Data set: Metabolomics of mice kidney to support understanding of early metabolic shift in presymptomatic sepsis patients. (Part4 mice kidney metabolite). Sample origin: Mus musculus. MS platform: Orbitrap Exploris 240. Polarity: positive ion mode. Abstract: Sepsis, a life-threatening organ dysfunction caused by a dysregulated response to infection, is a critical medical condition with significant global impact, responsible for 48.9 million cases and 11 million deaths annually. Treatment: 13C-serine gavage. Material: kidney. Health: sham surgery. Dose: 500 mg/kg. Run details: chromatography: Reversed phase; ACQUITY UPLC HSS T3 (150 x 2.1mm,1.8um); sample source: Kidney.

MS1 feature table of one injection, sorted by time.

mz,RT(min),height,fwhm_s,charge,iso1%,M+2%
384.194,10.60,2.4e5,4,-,-,-
379.238,10.61,7.3e5,5,1,30,-
556.442,10.61,6.3e5,10,-,-,-
250.086,10.61,4.9e5,4,1,20,-
362.212,10.61,3.3e5,4,-,-,-
546.355,10.62,2.5e5,5,-,-,-
512.416,10.63,6.4e5,6,1,36,-
194.115,10.64,7.3e5,6,-,-,-
155.107,10.64,4.9e5,7,-,-,-
188.128,10.64,2.9e5,5,-,-,-
352.246,10.64,1.8e5,4,-,-,-
320.279,10.64,1.8e5,4,-,-,-
303.253,10.65,1.5e6,4,1,14,-
285.243,10.65,1.3e6,4,1,18,-
172.133,10.65,8.2e5,7,1,9,-
341.209,10.65,3.8e5,4,-,-,-
173.117,10.65,2.6e5,7,-,-,-
468.390,10.66,5.9e5,5,1,26,-
532.352,10.69,5.5e5,5,1,26,-
452.395,10.70,5.6e5,5,1,32,-
732.547,10.71,2.2e5,6,1,37,-
727.450,10.72,2.1e5,6,2,63,-
401.338,10.72,1.9e5,5,-,-,-
705.438,10.74,2.6e5,6,2,88,-
683.424,10.76,4.0e5,6,2,78,-
661.411,10.79,5.4e5,5,2,76,-
496.421,10.81,6.7e5,5,1,26,-
576.378,10.81,2.7e5,5,-,-,-
557.445,10.81,2.1e5,5,-,-,-
639.398,10.82,6.3e5,6,2,69,-
503.887,10.82,1.8e5,22,2,84,-
618.388,10.83,2.2e5,7,-,-,-
617.385,10.85,7.2e5,6,2,71,-
336.326,10.87,2.9e5,14,1,23,-
595.372,10.88,8.4e5,6,2,72,-
424.364,10.88,3.4e5,7,-,-,-
672.490,10.89,2.1e5,6,1,45,-
573.359,10.92,8.0e5,6,2,73,-
540.447,10.92,3.8e5,5,-,-,-
620.404,10.93,1.7e5,5,-,-,-
628.463,10.94,2.3e5,11,1,42,-
551.346,10.95,8.3e5,6,2,80,-
368.425,10.96,3.1e5,82,-,-,-
399.359,10.97,5.0e5,5,1,25,-
776.573,10.98,2.0e5,5,1,38,-
529.332,10.99,8.4e5,5,2,70,-
732.547,11.00,3.6e5,5,1,35,-
540.411,11.02,3.1e5,6,1,34,-
584.473,11.02,1.9e5,5,-,-,-
507.319,11.03,5.8e5,6,2,65,-
253.214,11.04,8.1e5,5,1,14,-
688.521,11.04,4.5e5,5,1,45,-
255.232,11.04,4.0e5,7,-,-,-
237.221,11.05,2.0e5,6,-,-,-
485.810,11.06,3.6e5,8,-,-,-
485.306,11.06,3.1e5,6,1,31,-
952.579,11.06,2.1e5,6,1,72,-
644.495,11.07,6.9e5,5,1,35,-
496.385,11.07,2.4e5,6,-,-,-
522.356,11.08,6.9e5,8,1,30,-
600.468,11.09,9.5e5,5,1,32,-
908.552,11.10,3.1e5,6,1,57,-
556.442,11.12,1.2e6,5,1,30,5
413.266,11.12,1.1e6,12,1,29,-
71.086,11.14,2.7e5,14,-,-,-
429.240,11.14,2.5e5,11,-,-,-
358.368,11.14,1.7e5,5,-,-,-
512.416,11.15,1.3e6,5,1,37,7
864.526,11.15,4.0e5,6,1,48,-
312.363,11.15,2.1e5,11,-,-,-
468.390,11.18,1.4e6,5,1,29,-
820.500,11.18,4.4e5,6,1,49,-
292.285,11.19,3.3e5,5,-,-,-
424.363,11.20,1.5e6,5,1,27,5
584.437,11.20,3.0e5,5,1,31,-
637.305,11.20,3.0e5,5,1,38,-
297.241,11.20,2.1e5,7,-,-,-
675.261,11.20,1.7e5,4,-,-,-
380.337,11.21,1.0e6,5,1,23,-
659.288,11.21,3.6e5,6,-,-,-
363.311,11.22,7.1e5,5,1,22,-
776.474,11.22,4.8e5,5,1,43,-
319.284,11.23,1.1e6,5,1,18,-
336.311,11.23,7.1e5,5,1,17,-
732.447,11.27,3.8e5,6,1,56,-
269.248,11.29,3.3e5,7,-,-,-
688.421,11.30,3.0e5,6,1,50,-
280.263,11.31,2.1e5,5,-,-,-
644.395,11.33,2.1e5,7,1,59,-
349.237,11.35,1.7e5,5,-,-,-
790.590,11.38,2.0e5,7,-,-,-
289.274,11.39,2.2e5,22,-,-,-
746.563,11.41,2.6e5,9,1,57,-
702.537,11.44,3.9e5,9,1,45,-
658.510,11.48,6.1e5,9,1,37,-
553.408,11.50,5.8e5,22,-,-,-
614.484,11.51,8.7e5,8,1,35,6
699.268,11.51,3.1e5,104,-,-,-
513.415,11.51,1.6e5,18,-,-,-
570.458,11.55,1.0e6,9,1,35,-
554.410,11.56,1.8e5,21,-,-,-
526.432,11.57,1.1e6,8,1,30,-
698.264,11.57,9.9e5,118,-,-,-
683.294,11.57,6.7e5,113,-,-,-
548.452,11.58,2.0e5,22,-,-,-
686.440,11.61,1.7e5,205,-,-,-
482.405,11.63,9.1e5,9,1,28,-
661.312,11.63,3.0e5,96,-,-,-
438.379,11.65,6.5e5,9,1,30,-
371.363,11.65,2.9e5,5,-,-,-
255.232,11.66,4.2e5,7,-,-,-
339.251,11.66,2.0e5,6,-,-,-
272.259,11.66,1.8e5,7,-,-,-
277.214,11.66,1.7e5,5,-,-,-
315.253,11.69,4.6e5,6,1,18,-
660.309,11.71,9.0e5,109,-,-,-
746.563,11.71,2.7e5,7,1,39,-
284.331,11.71,1.8e5,8,-,-,-
393.298,11.73,3.0e5,13,-,-,-
340.358,11.74,1.9e5,23,-,-,-
371.316,11.75,1.1e6,12,1,24,-
702.537,11.75,3.7e5,7,1,46,-
677.335,11.76,1.4e6,120,-,-,-
554.176,11.76,5.7e5,5,1,46,37
371.101,11.76,3.3e5,6,1,29,-
658.510,11.78,5.5e5,7,-,-,-
427.378,11.78,2.4e5,36,1,28,-
311.164,11.81,2.1e5,5,-,-,-
369.384,11.83,2.5e5,7,-,-,-
614.484,11.84,7.4e5,7,1,37,-
430.389,11.85,7.4e5,5,1,27,-
570.458,11.86,8.1e5,8,1,33,-
678.338,11.87,4.2e5,104,-,-,-
526.432,11.91,8.9e5,8,1,32,-
483.409,11.93,2.5e5,8,-,-,-
377.229,11.93,2.5e5,6,-,-,-
642.479,11.97,2.6e5,10,1,46,-
394.353,11.99,2.5e5,11,1,39,-
300.290,12.00,3.5e5,7,1,27,-
388.394,12.00,2.6e5,7,1,35,-
598.453,12.01,3.2e5,9,1,32,-
533.280,12.02,1.7e5,7,1,45,-
554.429,12.10,3.2e5,9,1,37,-
702.537,12.15,1.6e5,6,-,-,-
510.400,12.18,3.6e5,9,1,33,-
278.245,12.19,9.6e5,6,1,19,-
658.510,12.20,1.9e5,7,-,-,-
466.374,12.22,2.6e5,9,-,-,-
614.484,12.24,2.4e5,7,1,39,-
570.458,12.28,2.6e5,9,1,50,-
526.431,12.33,3.0e5,8,1,32,-
642.479,12.33,2.2e5,8,1,31,-
479.371,12.38,3.8e5,36,1,31,-
482.405,12.38,3.5e5,7,1,25,-
598.453,12.38,2.3e5,7,1,36,-
331.284,12.41,7.7e5,6,1,22,-
385.379,12.41,2.3e5,7,-,-,-
369.240,12.41,2.1e5,7,-,-,-
313.274,12.42,7.6e5,7,1,21,-
438.379,12.42,3.0e5,7,-,-,-
439.379,12.42,2.4e5,24,1,29,-
289.274,12.43,3.0e5,12,-,-,-
427.303,12.44,2.5e5,8,-,-,-
394.353,12.45,2.1e5,9,-,-,-
333.300,12.46,2.3e5,11,-,-,-
554.429,12.49,2.4e5,8,1,34,-
350.327,12.50,1.6e5,10,-,-,-
348.275,12.51,2.2e5,6,-,-,-
510.400,12.53,2.2e5,9,1,39,-
672.526,12.65,2.2e5,11,1,45,-
628.500,12.74,2.8e5,8,1,36,-
584.474,12.78,3.5e5,13,1,41,-
540.447,12.82,4.4e5,12,1,30,-
496.421,12.88,4.5e5,13,1,29,-
87.077,12.88,2.8e5,80,-,-,-
282.279,12.92,1.2e6,6,1,23,-
452.395,12.92,3.7e5,12,1,32,-
408.368,12.92,1.6e5,13,-,-,-
304.261,12.94,3.5e5,6,-,-,-
88.084,13.00,1.5e6,3,-,-,-
379.263,13.00,3.5e5,8,-,-,-
393.278,13.00,2.1e5,8,1,30,-
628.501,13.00,1.8e5,7,-,-,-
374.307,13.01,7.0e5,7,1,16,-
691.529,13.01,2.8e5,5,1,40,-
431.209,13.01,1.7e5,5,-,-,-
239.237,13.02,8.7e5,7,1,19,-
362.327,13.02,8.6e5,7,1,27,-
388.323,13.02,3.5e5,5,-,-,-
357.281,13.02,2.4e5,7,-,-,-
257.247,13.02,2.1e5,7,-,-,-
686.577,13.02,1.6e5,3,-,-,-
373.311,13.04,1.8e5,5,-,-,-
270.279,13.04,1.7e5,11,-,-,-
584.473,13.06,2.2e5,7,-,-,-
540.447,13.10,2.6e5,9,1,36,-
628.501,13.20,1.9e5,9,1,39,-
584.473,13.30,2.4e5,11,1,40,-
540.447,13.33,2.5e5,11,-,-,-
496.421,13.39,2.5e5,11,1,32,-
452.395,13.45,1.9e5,12,-,-,-
427.391,13.55,1.9e5,6,-,-,-
366.373,13.77,2.6e5,28,-,-,-
628.501,13.78,1.6e5,8,-,-,-
584.473,13.85,2.3e5,7,1,36,-
540.447,13.92,2.5e5,8,1,38,-
496.421,13.99,2.9e5,8,1,27,-
452.395,14.03,2.7e5,8,1,30,-
303.290,14.08,2.8e5,7,-,-,-
408.368,14.09,2.0e5,7,-,-,-
87.085,14.17,2.0e5,5,-,-,-
297.279,14.17,1.7e5,8,-,-,-
654.259,14.22,6.2e5,43,-,-,-
548.452,14.27,1.7e5,24,1,43,-
670.233,14.33,2.9e5,43,-,-,-
655.263,14.36,1.8e5,41,-,-,-
632.277,14.39,2.9e5,38,-,-,-
649.304,14.41,3.2e5,42,-,-,-
356.280,14.48,2.1e5,7,-,-,-
367.282,14.77,1.7e5,7,-,-,-
412.379,14.84,2.9e5,7,1,28,-
